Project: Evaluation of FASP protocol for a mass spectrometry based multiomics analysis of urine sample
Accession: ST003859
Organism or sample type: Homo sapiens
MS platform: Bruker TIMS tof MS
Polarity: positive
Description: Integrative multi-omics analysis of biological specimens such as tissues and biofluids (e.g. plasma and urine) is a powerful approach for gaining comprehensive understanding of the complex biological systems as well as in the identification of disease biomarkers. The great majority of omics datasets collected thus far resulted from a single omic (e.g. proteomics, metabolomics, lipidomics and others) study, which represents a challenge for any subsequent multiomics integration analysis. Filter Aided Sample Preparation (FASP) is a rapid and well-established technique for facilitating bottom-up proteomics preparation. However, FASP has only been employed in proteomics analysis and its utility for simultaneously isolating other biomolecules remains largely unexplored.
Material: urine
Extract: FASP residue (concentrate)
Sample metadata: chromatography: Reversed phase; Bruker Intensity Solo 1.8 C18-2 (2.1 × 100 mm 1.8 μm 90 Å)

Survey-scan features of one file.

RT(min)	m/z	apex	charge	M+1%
4.83	160.096	2.3e3	-	-
4.83	900.388	2.1e3	2	86
4.84	642.889	1.2e4	1	16
4.84	254.111	8.9e3	1	14
4.84	643.490	8.4e3	-	-
4.84	803.609	7.7e3	2	49
4.84	322.106	6.6e3	1	20
4.84	803.359	5.2e3	2	148
4.84	300.056	4.4e3	-	-
4.84	643.691	4.3e3	-	-
4.84	657.297	3.8e3	-	-
4.84	632.293	3.3e3	-	-
4.84	815.874	3.0e3	2	60
4.84	459.932	2.4e3	2	67
4.84	460.182	2.3e3	-	-
4.84	589.778	2.3e3	2	86
4.84	727.321	2.2e3	-	-
4.85	304.101	8.5e3	1	16
4.85	361.171	7.0e3	1	22
4.85	434.139	4.4e3	1	25
4.85	521.245	4.3e3	2	45
4.85	283.139	3.1e3	-	-
4.85	657.497	3.1e3	-	-
4.85	733.082	2.7e3	-	-
4.85	271.074	2.7e3	-	-
4.85	267.169	2.3e3	-	-
4.85	361.138	2.3e3	-	-
4.85	657.696	2.3e3	-	-
4.85	287.123	2.3e3	-	-
4.85	586.466	2.1e3	-	-
4.86	182.128	8.1e3	-	-
4.86	451.118	6.8e3	1	27
4.86	166.072	6.0e3	-	-
4.86	654.693	5.6e3	-	-
4.86	654.494	5.3e3	-	-
4.86	654.293	4.0e3	-	-
4.86	732.831	3.0e3	2	59
4.86	293.112	2.8e3	-	-
4.86	817.614	2.7e3	1	58
4.86	352.699	2.6e3	2	40
4.86	586.265	2.4e3	1	43
4.86	655.094	2.3e3	-	-
4.86	657.096	2.3e3	-	-
4.87	245.095	9.0e3	1	17
4.87	575.192	8.0e3	1	30
4.87	818.115	5.8e3	-	-
4.87	132.065	5.3e3	-	-
4.87	817.865	5.0e3	2	75
4.87	654.894	3.1e3	-	-
4.87	300.142	2.9e3	-	-
4.87	194.103	2.9e3	-	-
4.87	300.075	2.8e3	-	-
4.87	573.221	2.5e3	3	68
4.87	263.149	2.3e3	-	-
4.87	668.701	2.2e3	-	-
4.88	285.155	8.7e3	1	19
4.88	156.138	3.7e3	-	-
4.88	397.181	3.3e3	-	-
4.88	631.958	3.1e3	-	-
4.88	167.043	3.0e3	-	-
4.88	668.901	2.7e3	-	-
4.89	538.126	1.1e4	1	28
4.89	86.096	9.6e3	-	-
4.89	649.794	8.3e3	2	55
4.89	821.288	7.9e3	2	80
4.89	282.144	7.4e3	-	-
4.89	210.075	5.4e3	-	-
4.89	204.065	3.4e3	-	-
4.89	256.176	3.4e3	-	-
4.89	403.228	3.3e3	-	-
4.89	221.091	3.1e3	-	-
4.89	599.276	2.6e3	1	36
4.89	275.106	2.3e3	-	-
4.90	122.023	8.8e3	-	-
4.90	737.985	5.0e3	3	106
4.90	172.096	4.6e3	-	-
4.90	343.149	4.3e3	-	-
4.90	1106.475	4.3e3	2	123
4.90	215.139	2.3e3	-	-
4.90	293.073	2.3e3	-	-
4.91	200.091	6.0e3	-	-
4.91	1141.992	5.4e3	2	106
4.91	226.143	4.5e3	-	-
4.91	549.166	4.5e3	-	-
4.91	242.045	3.9e3	-	-
4.91	240.084	3.6e3	-	-
4.91	133.049	2.9e3	-	-
4.91	218.101	2.6e3	-	-
4.91	339.677	2.5e3	2	60
4.91	308.115	2.5e3	-	-
4.91	380.147	2.2e3	-	-
4.91	213.086	2.1e3	-	-
4.91	144.101	2.1e3	-	-
4.92	761.664	7.5e3	3	97
4.92	639.689	6.0e3	-	-
4.92	513.130	5.2e3	1	19
4.92	302.159	5.2e3	-	-
4.92	383.191	4.7e3	-	-
4.92	799.611	2.8e3	2	74
4.92	346.053	2.7e3	-	-
